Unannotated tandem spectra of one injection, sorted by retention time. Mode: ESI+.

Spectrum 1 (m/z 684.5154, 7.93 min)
[95.0844,11];[185.0746,13];[206.0971,11];[278.1574,11];[307.0750,12];[407.7169,11];[527.3103,20];[681.4114,35];
[682.4150,35];[684.5174,100]

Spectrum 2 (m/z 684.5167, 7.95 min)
[107.9699,13];[119.0893,15];[153.0917,14];[188.9446,13];[297.2034,31];[298.2158,13];[369.2986,13];[519.8333,13];
[682.4121,19];[684.5200,100]

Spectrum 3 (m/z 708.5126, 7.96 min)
[184.0732,100];[185.0773,15];[260.1953,14];[292.2895,13];[350.3048,13];[393.2289,15];[424.3345,13];[468.8717,14];
[525.4536,24];[708.5169,28]

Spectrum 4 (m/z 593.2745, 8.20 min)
[233.9131,16];[242.9442,20];[348.8571,17];[379.2817,17];[380.1659,17];[468.7808,17];[474.3644,17];[503.3406,16];
[533.3182,16];[593.2773,100]

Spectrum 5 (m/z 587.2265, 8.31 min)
[455.2202,3];[482.2120,4];[483.2278,5];[511.2079,9];[512.2138,3];[527.2094,8];[528.2086,5];[543.2352,14];
[544.2352,6];[587.2274,100]

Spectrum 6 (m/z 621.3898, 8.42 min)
[95.0923,20];[189.1583,20];[249.1568,17];[269.1345,18];[381.9849,17];[389.8744,20];[563.3498,33];[603.3671,19];
[619.2432,19];[621.3883,100]

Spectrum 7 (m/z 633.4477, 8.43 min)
[121.1014,24];[155.0682,27];[159.1148,21];[201.1617,49];[267.2133,20];[285.2197,20];[331.2236,100];[332.2300,24];
[359.2597,31];[633.4487,49]

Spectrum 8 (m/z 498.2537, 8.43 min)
[266.1156,27];[313.1457,77];[331.1585,27];[331.2266,42];[341.1816,100];[342.1831,34];[347.1434,60];[359.2557,30];
[361.1620,85];[498.2538,30]

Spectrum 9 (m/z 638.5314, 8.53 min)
[144.0999,13];[155.1475,11];[158.9683,12];[265.2511,16];[275.2149,11];[281.1364,13];[283.2258,12];[297.2049,33];
[298.2090,28];[638.5356,100]

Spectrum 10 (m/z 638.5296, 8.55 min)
[105.0739,23];[119.0821,18];[133.1019,21];[145.0978,19];[147.1173,17];[202.1678,20];[297.2025,35];[333.2438,38];
[636.4642,40];[638.5388,100]

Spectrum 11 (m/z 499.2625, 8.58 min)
[127.0369,19];[145.0491,24];[315.1640,20];[335.1728,17];[341.1793,100];[342.1844,17];[348.1534,34];[361.1622,29];
[361.6583,24];[499.2666,40]

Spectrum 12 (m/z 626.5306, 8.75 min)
[157.1013,19];[185.1317,17];[200.9485,28];[226.9462,16];[269.1833,18];[298.1780,16];[311.2146,24];[385.3839,16];
[624.4988,19];[626.5336,100]

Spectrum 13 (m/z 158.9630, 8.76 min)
[104.0462,19];[118.0652,15];[131.0606,4];[145.0728,35];[146.0823,100]

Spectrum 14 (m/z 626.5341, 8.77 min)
[129.0757,20];[236.1408,16];[249.1693,16];[283.1909,22];[284.1945,25];[288.9224,25];[298.1335,16];[311.2199,20];
[624.5242,21];[626.5320,100]

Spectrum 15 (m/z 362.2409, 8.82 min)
[96.0880,18];[104.9677,17];[111.0772,15];[149.0233,29];[158.9626,13];[179.1411,16];[221.1237,15];[243.1087,17];
[322.2002,17];[362.2406,100]

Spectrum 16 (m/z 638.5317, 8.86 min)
[137.1385,12];[149.1312,12];[193.1567,24];[261.1821,12];[267.2722,19];[295.1913,50];[297.2064,55];[303.2858,19];
[579.4442,11];[638.5363,100]

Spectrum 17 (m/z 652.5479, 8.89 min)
[123.1136,8];[189.1619,8];[207.1750,7];[211.0954,7];[309.2021,15];[310.2102,9];[396.3184,12];[512.4814,7];
[650.5334,7];[652.5501,100]

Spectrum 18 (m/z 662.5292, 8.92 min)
[158.9655,15];[163.1479,17];[297.2025,14];[434.9022,14];[519.4413,38];[559.4799,18];[603.4610,100];[604.4555,44];
[605.4637,15];[660.6205,18]

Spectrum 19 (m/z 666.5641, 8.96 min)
[145.0737,10];[179.1077,9];[274.2548,10];[294.3004,10];[297.2076,22];[298.2108,13];[604.4628,14];[605.4559,14];
[664.5335,15];[666.5656,100]

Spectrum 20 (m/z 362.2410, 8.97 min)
[97.0997,11];[109.0999,16];[149.0947,16];[150.1195,14];[158.9621,12];[179.1503,26];[243.1554,15];[303.1712,12];
[359.2411,13];[362.2403,100]

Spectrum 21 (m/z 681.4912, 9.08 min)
[120.9641,15];[164.0086,39];[540.4730,100];[541.4789,33];[542.4762,9];[558.4825,10];[620.4440,10];[638.4501,41];
[639.4525,17];[681.4944,39]

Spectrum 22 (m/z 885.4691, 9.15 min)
[200.9526,9];[201.9581,9];[226.9548,16];[312.9863,9];[515.2829,12];[583.2881,28];[746.5115,17];[817.4863,100];
[818.4897,53];[819.4973,15]

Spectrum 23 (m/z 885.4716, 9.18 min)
[336.9252,14];[393.2171,15];[447.9012,14];[548.8820,15];[775.5543,14];[817.4796,100];[818.4846,66];[819.4814,17];
[819.6995,14];[871.6112,14]

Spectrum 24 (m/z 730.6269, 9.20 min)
[163.1024,3];[226.9505,3];[362.3258,3];[393.2984,100];[393.3704,3];[394.3002,37];[395.3029,10];[396.3082,3];
[434.3344,3];[728.5728,3]

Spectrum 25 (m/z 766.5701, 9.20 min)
[104.1044,1];[184.0728,20];[185.0771,1];[226.9516,1];[393.2974,100];[393.4111,1];[394.3010,39];[395.3017,7];
[434.3260,1];[766.5800,1]

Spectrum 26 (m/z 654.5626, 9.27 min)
[107.9657,11];[144.1092,13];[177.1660,11];[226.9516,9];[301.2164,11];[311.2200,14];[404.9089,13];[453.5077,9];
[537.8136,11];[654.5640,100]

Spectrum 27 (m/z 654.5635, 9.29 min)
[200.9539,23];[216.9362,15];[226.9471,14];[243.9380,14];[257.2472,15];[293.1714,15];[297.2095,17];[311.2200,42];
[336.9326,17];[654.5656,100]

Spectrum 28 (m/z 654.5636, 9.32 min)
[107.9657,17];[209.1893,24];[219.1954,14];[283.1918,16];[297.2086,23];[339.2487,14];[371.3282,14];[399.2224,16];
[652.5422,16];[654.5728,100]

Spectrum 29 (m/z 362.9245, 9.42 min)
[158.9648,100];[162.0469,17];[177.1280,19];[179.1414,19];[226.9549,27];[264.1367,19];[320.1465,17];[334.2408,19];
[345.2728,21];[361.2391,35]

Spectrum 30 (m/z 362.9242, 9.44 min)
[118.0724,18];[158.9655,100];[159.9673,18];[176.9710,19];[177.1215,26];[179.1055,20];[226.9534,21];[360.0422,18];
[361.1078,18];[361.2516,24]

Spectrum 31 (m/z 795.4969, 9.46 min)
[132.1028,10];[184.0729,21];[185.0722,9];[226.9445,16];[388.8528,11];[495.2751,9];[519.2867,9];[668.7332,9];
[793.5436,11];[795.5015,100]

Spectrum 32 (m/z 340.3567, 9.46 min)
[88.0735,12];[129.1052,20];[207.0957,9];[263.1188,8];[265.1370,12];[302.0912,20];[314.1604,6];[324.1649,11];
[340.3550,100]

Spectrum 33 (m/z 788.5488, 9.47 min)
[129.9841,17];[184.0733,100];[204.0341,17];[226.9507,57];[310.9258,37];[378.9241,28];[583.4984,21];[729.4781,51];
[730.4833,23];[788.5524,51]

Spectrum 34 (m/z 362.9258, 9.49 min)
[90.9750,51];[105.0676,51];[135.0766,60];[165.9330,52];[179.1415,100];[227.9525,58];[320.1423,63];[361.2088,48];
[361.2509,59];[361.3223,48]

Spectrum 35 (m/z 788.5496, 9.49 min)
[184.0737,100];[226.9462,25];[264.9149,21];[333.2494,22];[395.3074,21];[414.2811,20];[514.9668,20];[729.4722,21];
[730.4920,28];[788.5539,39]

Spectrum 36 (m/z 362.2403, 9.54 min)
[107.9693,14];[123.0784,9];[149.1359,15];[158.9631,34];[179.1409,15];[203.9144,12];[230.0516,13];[275.1981,13];
[291.2900,12];[362.2401,100]

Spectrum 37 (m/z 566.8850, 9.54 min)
[158.9639,70];[226.9534,100];[230.9308,18];[280.8891,16];[289.1507,16];[302.1705,18];[342.1213,21];[349.9435,18];
[461.2453,18];[565.3267,20]

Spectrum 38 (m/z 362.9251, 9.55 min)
[90.9770,60];[119.0843,52];[133.1064,60];[158.9662,97];[161.1007,56];[179.1422,60];[226.9549,100];[240.0653,54];
[333.2281,57];[344.2490,61]

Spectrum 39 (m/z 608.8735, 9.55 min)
[181.0949,14];[200.9520,100];[226.9590,16];[271.9298,13];[294.9429,12];[336.9246,24];[395.9017,12];[449.2674,14];
[487.4183,18];[524.2217,12]

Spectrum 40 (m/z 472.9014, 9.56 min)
[189.0789,48];[200.0145,33];[200.9534,100];[201.9570,37];[203.0346,41];[210.9424,35];[268.9408,36];[394.3075,38];
[431.2666,35];[470.3277,51]

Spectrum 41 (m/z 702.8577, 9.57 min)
[158.9633,21];[200.9516,28];[226.9506,100];[294.8643,12];[294.9360,28];[362.9301,14];[394.8768,12];[414.8652,13];
[481.3738,14];[491.3586,13]

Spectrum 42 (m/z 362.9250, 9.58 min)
[158.9649,100];[226.9496,59];[252.8837,27];[255.2088,29];[273.1423,29];[289.2087,28];[294.9225,29];[307.1592,27];
[344.0461,35];[361.2486,77]

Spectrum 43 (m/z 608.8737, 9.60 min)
[129.9914,18];[142.9577,15];[158.9632,19];[200.9525,100];[202.9523,13];[252.8740,14];[294.9325,13];[336.8341,12];
[336.9218,20];[423.2818,13]

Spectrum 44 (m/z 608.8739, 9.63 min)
[145.1025,14];[150.1439,20];[200.9512,100];[227.9527,15];[229.1954,14];[249.1535,18];[320.9550,15];[336.9221,14];
[441.2842,15];[514.8996,16]

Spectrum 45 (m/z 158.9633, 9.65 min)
[93.0694,14];[118.0528,16];[118.0701,17];[128.0468,19];[131.0617,12];[144.0808,14];[145.0739,11];[146.0841,100]

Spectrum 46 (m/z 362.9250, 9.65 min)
[90.9732,16];[119.0821,16];[158.9643,100];[224.9312,16];[226.9471,41];[232.0545,17];[270.2358,15];[275.1621,21];
[305.2194,16];[361.2419,26]

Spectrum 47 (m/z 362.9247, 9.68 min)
[125.0623,21];[158.9630,100];[179.1343,20];[184.8879,21];[207.2100,19];[226.9556,21];[227.9556,20];[229.0326,21];
[262.2121,22];[361.2518,23]

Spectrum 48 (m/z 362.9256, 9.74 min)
[90.9786,74];[109.0642,60];[120.0806,65];[122.9787,66];[158.9653,100];[165.1287,60];[179.1392,65];[207.0977,69];
[213.0802,78];[230.0632,60]

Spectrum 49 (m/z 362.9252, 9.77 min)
[148.1093,93];[158.9617,76];[177.1312,80];[199.0328,86];[226.9466,70];[230.0572,94];[232.0568,100];[235.1258,83];
[349.1801,74];[360.3727,76]

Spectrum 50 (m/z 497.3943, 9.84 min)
[90.9788,3];[158.9640,12];[208.8892,2];[226.9505,12];[294.9459,3];[344.2634,3];[347.1866,2];[495.3918,3];
[495.6508,3];[497.3954,100]

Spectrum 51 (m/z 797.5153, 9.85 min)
[136.1200,15];[149.1310,13];[184.0753,27];[226.9453,27];[265.9668,12];[392.7949,12];[421.8946,13];[455.2937,12];
[476.8777,12];[797.5183,100]

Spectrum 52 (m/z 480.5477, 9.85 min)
[129.9884,6];[200.9583,6];[229.2675,6];[242.2841,6];[243.9349,6];[270.3187,6];[364.2258,6];[400.2809,6];
[449.2500,6];[480.5494,100]

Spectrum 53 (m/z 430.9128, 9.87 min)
[149.0194,19];[150.1293,16];[158.9633,100];[159.9685,17];[161.0198,15];[201.0967,14];[226.9504,42];[364.3055,16];
[379.8483,14];[429.3583,18]

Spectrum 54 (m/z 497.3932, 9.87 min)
[90.9788,15];[140.0365,14];[158.9629,68];[198.9576,14];[212.2363,15];[216.9210,16];[226.9526,59];[249.1880,15];
[495.3506,18];[497.3938,100]

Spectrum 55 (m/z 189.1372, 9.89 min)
[91.0569,10];[106.9079,11];[107.0828,14];[134.0967,100];[135.1012,36];[148.1114,24];[149.1187,54];[150.1217,30];
[172.1197,11];[174.1341,19]

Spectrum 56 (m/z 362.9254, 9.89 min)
[90.9749,16];[91.0303,14];[149.0270,21];[158.9646,100];[189.0464,16];[226.9616,23];[315.1952,15];[317.1805,14];
[346.2094,14];[361.2257,19]

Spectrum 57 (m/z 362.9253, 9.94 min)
[90.9774,48];[101.9437,53];[108.0548,43];[112.0843,43];[158.9631,95];[179.1452,56];[226.9474,55];[230.0520,100];
[233.0682,46];[240.0684,44]

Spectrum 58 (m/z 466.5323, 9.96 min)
[107.9679,10];[158.9682,6];[226.9552,7];[230.9189,7];[242.2843,15];[289.0900,7];[334.0131,6];[339.2381,7];
[399.1707,6];[466.5329,100]

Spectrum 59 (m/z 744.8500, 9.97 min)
[150.1244,17];[183.0983,18];[184.0746,38];[200.9516,100];[226.9514,29];[243.9382,20];[336.9251,32];[402.8375,19];
[404.9120,33];[472.9094,29]

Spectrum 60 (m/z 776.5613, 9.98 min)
[129.9931,8];[147.1160,8];[200.9444,9];[226.9514,15];[310.9164,10];[336.9312,25];[369.8896,11];[620.2744,8];
[624.8477,9];[776.5682,100]

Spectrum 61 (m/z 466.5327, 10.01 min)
[158.9682,7];[186.0588,9];[214.2473,6];[238.2125,8];[240.9200,7];[242.2771,10];[391.2505,7];[405.2736,7];
[464.3017,8];[466.5312,100]

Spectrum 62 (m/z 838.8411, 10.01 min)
[129.9884,20];[158.9596,31];[173.0814,15];[184.0662,15];[226.9530,100];[362.9242,36];[430.9079,36];[438.8700,15];
[498.9090,17];[566.8828,15]

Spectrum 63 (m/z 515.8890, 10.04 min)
[106.9507,31];[118.9691,19];[158.9649,100];[226.9483,51];[232.9737,24];[243.0281,19];[278.1707,19];[311.1547,23];
[313.2364,24];[471.7936,21]

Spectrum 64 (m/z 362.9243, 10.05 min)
[90.9735,36];[121.0840,37];[149.0218,35];[158.9654,100];[179.1435,55];[209.1511,29];[230.0607,74];[240.0682,31];
[242.0488,43];[306.2700,32]

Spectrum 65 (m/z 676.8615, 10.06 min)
[150.1292,17];[158.9635,17];[200.9534,100];[207.1757,17];[270.8608,18];[304.1457,18];[336.9247,79];[338.9338,20];
[339.0474,19];[530.0103,17]

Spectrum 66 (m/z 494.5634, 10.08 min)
[97.0957,4];[189.1360,5];[242.2870,5];[270.3171,5];[357.1390,6];[393.1971,4];[425.1503,4];[433.3554,4];
[492.5393,8];[494.5660,100]

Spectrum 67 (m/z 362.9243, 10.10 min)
[121.1036,37];[149.0289,40];[158.9655,65];[179.1449,61];[187.0698,40];[226.9504,40];[232.0583,51];[240.0588,100];
[346.2453,50];[361.2443,39]

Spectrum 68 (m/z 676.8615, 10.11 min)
[111.1170,16];[200.9517,100];[201.9638,17];[266.9608,16];[291.8744,15];[318.8581,16];[336.9258,31];[404.9154,23];
[437.8831,15];[674.5419,16]

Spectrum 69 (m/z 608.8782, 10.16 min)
[136.1101,12];[173.0733,13];[200.9524,100];[226.9485,29];[266.9639,12];[311.3054,11];[326.3822,12];[336.9286,44];
[437.1918,10];[470.3648,13]

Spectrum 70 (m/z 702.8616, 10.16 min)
[158.9664,17];[226.9507,100];[294.9437,24];[359.1463,12];[362.9229,20];[370.8871,12];[385.2347,12];[431.8362,16];
[437.2250,13];[670.3896,13]

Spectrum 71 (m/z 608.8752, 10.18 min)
[133.9871,16];[135.0073,15];[175.9522,16];[200.9523,100];[240.1915,17];[265.9676,16];[270.9753,19];[336.9307,27];
[576.3865,16];[607.3705,15]

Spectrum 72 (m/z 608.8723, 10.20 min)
[158.9598,20];[161.1333,11];[190.9220,11];[200.9509,100];[226.9464,15];[336.9281,12];[413.2529,12];[467.3732,12];
[531.5231,11];[540.3688,11]

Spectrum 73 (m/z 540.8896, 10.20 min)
[121.0796,19];[132.9892,14];[181.0867,15];[200.9514,100];[226.9635,16];[401.2689,13];[452.7875,13];[471.3398,12];
[538.5938,15];[538.8340,18]

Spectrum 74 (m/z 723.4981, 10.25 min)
[200.9524,18];[226.9483,15];[243.9365,15];[359.2581,25];[469.2720,17];[685.4158,12];[685.4611,14];[719.4175,13];
[721.4877,12];[723.5034,100]

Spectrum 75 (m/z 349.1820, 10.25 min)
[136.1077,20];[250.1529,11];[259.1683,9];[277.1457,9];[289.1538,10];[346.3080,14];[347.2159,12];[349.1819,100]

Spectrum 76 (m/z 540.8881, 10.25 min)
[132.9845,12];[135.0069,14];[158.9604,23];[200.9521,100];[226.9528,27];[229.0533,12];[285.2415,14];[320.8724,12];
[366.8965,12];[399.1584,12]

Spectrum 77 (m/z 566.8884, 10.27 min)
[158.9631,56];[200.9498,17];[212.9703,16];[226.9516,100];[227.9571,18];[295.9037,15];[309.1990,16];[319.1425,14];
[320.8621,12];[436.3978,14]

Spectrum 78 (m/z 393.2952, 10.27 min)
[149.0266,84];[163.0819,90];[189.0102,72];[282.1747,75];[291.2867,69];[319.2421,71];[320.1602,90];[333.1986,76];
[336.3191,100];[375.2542,69]

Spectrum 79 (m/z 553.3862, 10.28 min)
[158.9670,18];[200.9414,18];[267.2048,17];[296.1537,14];[313.1787,100];[315.1620,15];[349.2068,15];[550.6365,16];
[551.3599,18];[551.4353,15]

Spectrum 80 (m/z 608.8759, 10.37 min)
[130.9932,10];[200.9507,100];[201.9554,12];[226.9521,10];[265.9604,10];[362.8523,10];[449.8662,10];[576.8932,10];
[587.3751,11];[606.5715,10]

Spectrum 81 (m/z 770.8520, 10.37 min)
[226.9511,100];[233.9103,13];[265.9669,14];[294.9383,33];[362.9245,74];[430.9126,31];[439.9305,14];[498.9039,14];
[500.7949,17];[702.8254,13]

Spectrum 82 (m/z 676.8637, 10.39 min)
[158.9625,19];[200.9518,100];[201.9613,10];[221.1538,10];[226.9492,14];[265.9609,22];[298.9006,11];[336.9239,45];
[363.1830,10];[451.2358,10]

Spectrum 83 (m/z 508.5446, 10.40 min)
[107.9660,27];[181.0791,9];[218.9207,14];[254.2720,11];[257.2701,10];[295.1415,10];[354.8271,9];[441.7658,9];
[505.3340,11];[508.5423,100]

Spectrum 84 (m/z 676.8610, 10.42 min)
[150.1296,12];[158.9618,11];[200.9529,100];[253.1374,13];[265.9514,12];[270.9764,20];[327.9278,12];[336.9297,26];
[339.2976,12];[404.8862,11]

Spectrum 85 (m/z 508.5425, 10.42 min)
[107.9661,8];[222.1140,8];[282.3228,8];[371.1593,10];[440.2787,8];[449.3105,8];[491.3463,8];[493.5368,9];
[506.5692,21];[508.5473,100]

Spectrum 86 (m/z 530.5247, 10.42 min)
[116.0806,14];[150.1248,12];[189.0437,11];[200.9480,23];[226.9525,12];[249.1572,12];[302.1438,14];[327.9062,13];
[393.2878,15];[530.5275,100]

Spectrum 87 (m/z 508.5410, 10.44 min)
[171.1211,7];[243.9449,6];[263.1772,8];[302.2233,6];[308.1998,7];[319.2324,7];[340.3651,8];[371.1761,7];
[505.3341,6];[508.5430,100]

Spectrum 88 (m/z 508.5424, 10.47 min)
[107.9704,8];[135.0004,17];[161.0122,10];[238.1296,8];[254.2969,9];[260.8636,8];[285.2992,9];[298.3154,8];
[389.1474,9];[508.5434,100]

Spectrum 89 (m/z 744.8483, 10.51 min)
[150.1365,23];[200.9514,100];[226.9509,66];[265.9608,19];[271.1164,19];[289.1745,18];[331.0589,18];[336.9233,68];
[404.9094,21];[659.8229,21]

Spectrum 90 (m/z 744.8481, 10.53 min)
[129.9863,17];[158.9612,18];[200.9515,77];[216.9214,16];[226.9532,53];[268.9394,28];[336.9260,100];[378.8988,25];
[404.9196,44];[446.8999,18]

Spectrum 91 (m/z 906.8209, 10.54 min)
[158.9643,21];[226.9496,100];[226.9953,14];[336.9220,13];[361.8639,16];[362.9217,22];[430.9124,52];[432.9255,14];
[498.8965,21];[596.0409,16]

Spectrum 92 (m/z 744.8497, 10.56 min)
[200.9546,30];[226.9511,37];[294.9358,43];[336.9270,83];[404.9159,100];[405.9168,26];[472.8976,73];[474.9463,34];
[540.8856,41];[669.6182,24]

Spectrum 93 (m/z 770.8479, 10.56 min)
[226.9503,100];[270.9756,15];[276.9377,13];[294.9395,43];[307.9652,18];[336.9245,14];[362.9283,18];[416.8619,13];
[422.8907,15];[430.9206,27]

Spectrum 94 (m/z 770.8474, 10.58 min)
[158.9633,16];[184.0750,19];[197.0841,17];[217.9394,16];[226.9514,100];[227.9919,23];[281.9077,17];[295.9330,21];
[362.9250,74];[430.9210,29]

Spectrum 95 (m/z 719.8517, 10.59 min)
[158.9631,19];[158.9834,20];[226.9494,100];[227.9541,18];[242.9432,20];[243.9416,46];[265.9671,17];[311.9222,19];
[378.9001,27];[419.1893,19]

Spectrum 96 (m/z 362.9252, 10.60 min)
[133.1020,34];[135.0839,36];[139.0400,39];[158.9632,100];[171.8038,43];[176.9784,36];[184.2070,39];[226.9501,81];
[242.0617,34];[276.1702,34]

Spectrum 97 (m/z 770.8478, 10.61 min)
[226.9504,100];[294.9446,11];[353.9355,11];[362.9277,29];[367.0961,9];[430.8333,14];[430.9118,17];[447.8939,10];
[647.5447,10];[767.5739,10]

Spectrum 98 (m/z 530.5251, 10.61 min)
[158.9637,14];[200.9521,27];[226.9533,22];[243.9404,16];[249.1256,12];[292.1711,12];[294.9376,19];[355.9339,12];
[496.3164,13];[530.5285,100]

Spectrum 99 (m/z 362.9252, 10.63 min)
[90.9783,49];[148.1173,27];[150.1271,24];[158.9631,100];[179.1444,28];[226.9496,49];[230.0618,35];[232.0566,36];
[240.0578,24];[346.2130,24]

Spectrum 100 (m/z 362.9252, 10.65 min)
[90.9751,20];[109.0688,21];[150.1294,19];[158.9639,100];[226.9474,53];[230.0593,20];[232.0509,20];[240.0532,20];
[331.2585,19];[360.2116,20]

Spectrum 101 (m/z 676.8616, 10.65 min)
[158.9627,8];[200.9529,100];[216.9183,8];[226.9533,25];[268.9363,10];[270.9875,10];[336.9268,27];[403.8490,8];
[404.9114,12];[672.3921,8]

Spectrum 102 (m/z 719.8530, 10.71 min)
[117.0684,17];[158.9652,28];[226.9508,100];[243.9433,17];[265.9727,19];[270.9979,20];[379.9183,30];[446.8995,20];
[472.9026,17];[717.5789,17]

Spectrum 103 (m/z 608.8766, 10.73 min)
[164.1584,9];[174.9529,10];[197.9843,10];[200.9503,100];[218.9242,10];[226.9493,31];[267.1133,9];[311.2982,9];
[336.9296,10];[423.2031,10]

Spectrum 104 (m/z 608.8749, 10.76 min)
[135.0016,10];[150.1316,12];[158.9669,19];[200.9529,100];[265.9539,9];[270.9885,8];[336.9279,17];[408.9194,10];
[513.2703,8];[514.8766,9]

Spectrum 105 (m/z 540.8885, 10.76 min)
[107.0784,15];[107.9657,15];[121.0883,14];[160.0464,15];[200.9536,100];[201.0119,17];[226.9516,24];[262.2668,14];
[263.2537,15];[311.1525,14]

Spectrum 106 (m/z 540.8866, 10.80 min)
[132.9871,21];[200.9517,100];[226.9548,27];[251.1303,17];[253.1053,14];[261.1822,16];[282.9412,13];[382.3934,14];
[403.3333,14];[494.5666,14]

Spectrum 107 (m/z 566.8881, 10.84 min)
[158.9642,50];[175.9498,10];[194.1254,12];[226.9512,100];[228.9504,17];[249.1630,10];[294.9395,14];[295.0967,11];
[328.1903,10];[563.8549,12]

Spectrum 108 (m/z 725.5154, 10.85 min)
[158.9649,25];[200.9540,20];[265.9574,15];[352.8875,15];[469.2734,19];[472.8992,15];[491.3321,15];[685.4061,18];
[685.4410,25];[725.5106,100]

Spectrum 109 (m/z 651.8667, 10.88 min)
[139.1431,17];[179.0653,19];[200.9501,16];[206.2603,19];[226.9515,100];[243.9415,23];[252.9755,22];[379.9068,17];
[447.9096,16];[462.9059,19]

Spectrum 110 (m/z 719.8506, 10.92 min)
[158.9688,16];[200.9565,16];[226.9519,100];[242.9430,18];[294.9412,18];[296.8601,16];[310.9211,19];[393.3046,17];
[404.9040,17];[430.9204,20]

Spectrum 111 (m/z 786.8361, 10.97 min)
[135.0051,18];[173.0868,19];[226.9516,38];[311.9209,26];[379.9149,18];[446.9041,19];[447.9014,100];[472.9058,18];
[514.8812,30];[582.8851,21]

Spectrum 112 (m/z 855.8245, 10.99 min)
[158.9650,26];[200.9484,32];[226.9490,100];[270.9792,21];[294.9363,36];[312.9342,21];[430.9258,20];[446.9017,42];
[498.9182,21];[514.8805,34]

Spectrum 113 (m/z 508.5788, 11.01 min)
[205.0729,5];[254.2780,5];[262.9088,5];[271.3230,5];[280.1661,6];[282.3188,5];[303.1957,5];[407.3357,5];
[421.2290,5];[508.5800,100]

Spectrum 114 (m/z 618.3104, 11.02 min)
[243.9413,16];[247.1721,20];[315.0593,22];[333.0710,53];[335.0722,29];[521.2267,100];[522.2369,59];[523.2278,54];
[524.2220,20];[577.3047,16]

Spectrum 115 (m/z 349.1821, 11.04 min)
[148.9753,8];[150.1265,16];[216.0509,13];[216.9147,11];[230.0694,17];[240.0523,12];[331.1524,7];[349.1814,100]

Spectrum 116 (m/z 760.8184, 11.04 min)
[158.9664,54];[200.9559,37];[216.9261,37];[226.9503,100];[284.9081,19];[336.9286,18];[352.8997,56];[354.8943,30];
[362.9207,48];[758.4729,20]

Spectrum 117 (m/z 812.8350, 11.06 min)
[150.1265,100];[226.9500,46];[294.9339,23];[404.9084,26];[430.9293,23];[469.9322,24];[472.8930,24];[540.8807,23];
[608.8774,52];[809.5148,22]

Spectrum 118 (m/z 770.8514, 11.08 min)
[158.9671,12];[184.0756,18];[226.9513,100];[242.9262,10];[294.9382,12];[354.9019,11];[362.9268,57];[430.9207,25];
[498.8940,10];[720.7923,11]

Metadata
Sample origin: Acropora yongei
Instrument: maXis
Sample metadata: material: coral tissue extract; method: C18 UPLC, positive ESI, maXis Q-TOF; extract: 70% methanol
Dataset: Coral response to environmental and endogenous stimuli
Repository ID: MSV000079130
